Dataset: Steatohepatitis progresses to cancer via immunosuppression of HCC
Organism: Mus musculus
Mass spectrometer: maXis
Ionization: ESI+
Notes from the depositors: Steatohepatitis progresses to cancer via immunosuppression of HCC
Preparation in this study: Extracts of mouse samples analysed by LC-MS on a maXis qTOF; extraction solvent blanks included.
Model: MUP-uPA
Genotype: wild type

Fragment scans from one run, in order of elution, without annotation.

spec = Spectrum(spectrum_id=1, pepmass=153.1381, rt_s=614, mz=[112.051, 115.963, 117.961, 131.035, 132.044, 133.930, 135.926, 146.993, 153.136], intensity=[147, 109, 114, 152, 124, 124, 281, 76, 999])

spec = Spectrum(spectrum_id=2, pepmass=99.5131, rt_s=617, mz=[83.997, 88.004, 89.006, 92.945, 97.011], intensity=[139, 999, 214, 121, 907])

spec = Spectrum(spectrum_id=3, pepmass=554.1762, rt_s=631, mz=[159.101, 223.065, 225.042, 266.998, 281.051, 287.003, 299.061, 355.071, 356.066, 371.098, 372.111, 373.106, 528.972, 552.538], intensity=[144, 999, 678, 249, 160, 132, 546, 393, 160, 738, 233, 197, 144, 136])

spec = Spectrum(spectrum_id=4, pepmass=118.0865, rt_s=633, mz=[76.937, 118.087], intensity=[64, 999])

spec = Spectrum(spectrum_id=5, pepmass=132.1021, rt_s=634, mz=[79.002, 86.063, 86.098, 88.007, 97.012, 98.018, 99.048, 102.956, 105.918, 109.023, 109.997, 111.023, 125.961, 132.103], intensity=[66, 66, 999, 120, 122, 78, 78, 80, 56, 82, 68, 193, 61, 736])

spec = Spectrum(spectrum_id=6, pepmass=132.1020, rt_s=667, mz=[86.098, 88.004, 92.907, 97.013, 100.012, 101.857, 107.020, 109.021, 110.017, 111.023, 112.027, 113.022, 117.966, 132.104], intensity=[670, 132, 51, 130, 73, 100, 62, 79, 55, 181, 64, 60, 75, 999])

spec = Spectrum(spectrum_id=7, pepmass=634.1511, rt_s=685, mz=[125.046, 132.990, 217.186, 224.061, 225.057, 236.236, 269.065, 287.010, 299.063, 358.066, 365.321, 374.755, 592.820, 634.149], intensity=[180, 165, 140, 220, 155, 160, 175, 180, 180, 180, 150, 150, 170, 999])

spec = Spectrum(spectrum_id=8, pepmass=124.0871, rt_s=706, mz=[107.059, 124.087], intensity=[18, 999])

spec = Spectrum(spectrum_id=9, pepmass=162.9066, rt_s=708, mz=[117.977, 130.886, 146.079, 154.857, 162.908], intensity=[133, 55, 101, 64, 999])

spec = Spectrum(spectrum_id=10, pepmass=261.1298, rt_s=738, mz=[80.952, 88.038, 116.060, 125.021, 189.089, 192.116, 192.875, 193.132, 194.009, 218.913, 220.868, 233.895, 243.882, 261.130], intensity=[103, 146, 137, 120, 129, 99, 120, 99, 111, 159, 107, 103, 184, 999])

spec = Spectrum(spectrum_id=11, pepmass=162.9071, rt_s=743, mz=[108.083, 117.971, 119.973, 143.960, 147.115, 162.908], intensity=[115, 74, 102, 135, 102, 999])

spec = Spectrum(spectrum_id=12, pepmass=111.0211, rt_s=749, mz=[79.000, 83.998, 88.006, 89.002, 91.010, 97.010, 98.009, 100.012, 106.017, 109.021], intensity=[227, 65, 674, 145, 57, 999, 136, 150, 170, 428])

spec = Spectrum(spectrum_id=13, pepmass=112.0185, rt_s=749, mz=[78.999, 88.005, 89.002, 97.010, 98.006, 99.941, 100.013, 106.017, 107.015, 109.017], intensity=[297, 999, 187, 664, 612, 100, 268, 84, 174, 258])

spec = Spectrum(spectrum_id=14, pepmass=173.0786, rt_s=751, mz=[130.064, 131.085, 133.930, 151.942, 173.079], intensity=[59, 81, 81, 136, 999])

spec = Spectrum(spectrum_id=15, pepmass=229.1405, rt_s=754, mz=[91.983, 112.091, 115.957, 129.072, 129.969, 148.088, 152.064, 155.957, 168.073, 176.085, 184.879, 189.123, 205.821, 229.141], intensity=[70, 66, 113, 56, 90, 63, 60, 70, 83, 113, 83, 143, 70, 999])

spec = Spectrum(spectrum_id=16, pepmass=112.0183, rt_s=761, mz=[79.998, 88.007, 89.004, 91.010, 93.002, 97.010, 98.007, 99.996, 100.014, 101.933, 106.013, 107.013, 109.021, 110.017], intensity=[188, 403, 230, 107, 119, 999, 239, 98, 418, 107, 128, 191, 340, 89])

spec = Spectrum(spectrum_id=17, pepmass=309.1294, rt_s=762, mz=[80.948, 82.945, 124.085, 125.029, 136.926, 140.903, 178.091, 184.890, 239.088, 244.121, 252.831, 257.116, 288.853, 309.133], intensity=[163, 363, 148, 105, 115, 129, 100, 143, 105, 139, 120, 124, 143, 999])

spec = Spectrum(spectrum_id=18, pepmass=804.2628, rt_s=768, mz=[87.046, 101.101, 107.967, 117.089, 184.075, 215.145, 343.783, 371.099, 415.046, 542.125, 577.508, 647.487, 736.500, 804.257], intensity=[281, 120, 132, 140, 285, 148, 165, 201, 148, 140, 116, 165, 160, 999])

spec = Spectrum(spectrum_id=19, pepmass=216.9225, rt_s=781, mz=[80.952, 133.929, 135.928, 151.906, 151.940, 169.951, 170.948, 176.953], intensity=[999, 412, 202, 174, 284, 303, 229, 651])

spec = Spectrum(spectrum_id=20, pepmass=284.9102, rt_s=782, mz=[82.945, 90.978, 158.961, 216.921, 220.873, 233.898, 241.268, 245.878, 251.911, 256.890, 261.896, 262.891, 263.894, 283.146], intensity=[144, 108, 101, 418, 123, 426, 123, 126, 267, 155, 999, 108, 523, 166])

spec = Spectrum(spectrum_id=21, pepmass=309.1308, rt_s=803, mz=[80.950, 82.950, 90.977, 115.056, 140.903, 148.932, 190.028, 208.917, 247.092, 253.140, 266.968, 270.284, 288.104, 309.129], intensity=[158, 79, 73, 94, 108, 73, 94, 73, 94, 62, 64, 70, 79, 999])

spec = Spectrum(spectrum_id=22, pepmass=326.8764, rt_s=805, mz=[90.976, 120.991, 158.966, 233.896, 240.877, 243.892, 261.896, 262.897, 263.890, 279.900, 284.912, 286.991, 325.154, 325.325], intensity=[408, 216, 680, 263, 206, 615, 999, 244, 764, 253, 310, 169, 235, 169])

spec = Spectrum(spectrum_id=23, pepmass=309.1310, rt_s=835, mz=[82.948, 140.897, 146.086, 162.100, 177.013, 227.024, 227.054, 268.119, 307.033, 307.114, 309.127], intensity=[463, 153, 128, 108, 118, 128, 74, 59, 98, 98, 999])

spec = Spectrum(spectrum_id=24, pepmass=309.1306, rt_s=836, mz=[80.947, 138.907, 140.974, 142.898, 174.996, 184.891, 240.112, 242.844, 242.924, 270.288, 307.150, 307.175, 307.230, 309.129], intensity=[146, 84, 80, 97, 115, 63, 94, 77, 77, 84, 125, 84, 122, 999])

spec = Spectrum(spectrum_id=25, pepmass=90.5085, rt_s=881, mz=[79.001, 87.005, 88.005, 89.004], intensity=[182, 174, 999, 102])

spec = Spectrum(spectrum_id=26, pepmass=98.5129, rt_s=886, mz=[78.000, 86.008, 87.005, 88.005, 90.948, 95.012, 96.011, 97.011], intensity=[176, 142, 999, 122, 44, 71, 398, 228])

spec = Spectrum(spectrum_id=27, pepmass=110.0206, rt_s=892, mz=[78.000, 86.007, 87.005, 95.013, 96.010, 98.015, 99.014, 99.949], intensity=[238, 88, 999, 44, 333, 56, 242, 58])

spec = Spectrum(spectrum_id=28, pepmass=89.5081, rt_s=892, mz=[78.000, 86.008, 87.006], intensity=[163, 97, 999])

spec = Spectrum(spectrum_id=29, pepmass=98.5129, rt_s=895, mz=[78.000, 86.007, 87.005, 88.006, 96.010, 97.010], intensity=[193, 62, 999, 43, 538, 60])

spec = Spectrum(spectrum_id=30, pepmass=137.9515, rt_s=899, mz=[90.949, 97.969, 98.976, 99.948, 100.944, 109.947, 111.966, 113.965, 116.974, 117.960, 126.973, 133.952, 135.969, 137.951], intensity=[405, 68, 120, 999, 115, 127, 100, 72, 74, 440, 109, 90, 93, 217])

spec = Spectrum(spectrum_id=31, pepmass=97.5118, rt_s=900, mz=[78.001, 86.008, 87.006, 90.949, 96.010], intensity=[219, 115, 999, 117, 336])

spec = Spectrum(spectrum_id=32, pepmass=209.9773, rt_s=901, mz=[84.959, 125.964, 125.983, 127.954, 143.994, 150.064, 162.005, 166.979, 168.928, 168.979, 184.986, 185.947, 189.977, 208.131], intensity=[999, 192, 829, 313, 166, 140, 192, 144, 236, 262, 262, 184, 210, 199])
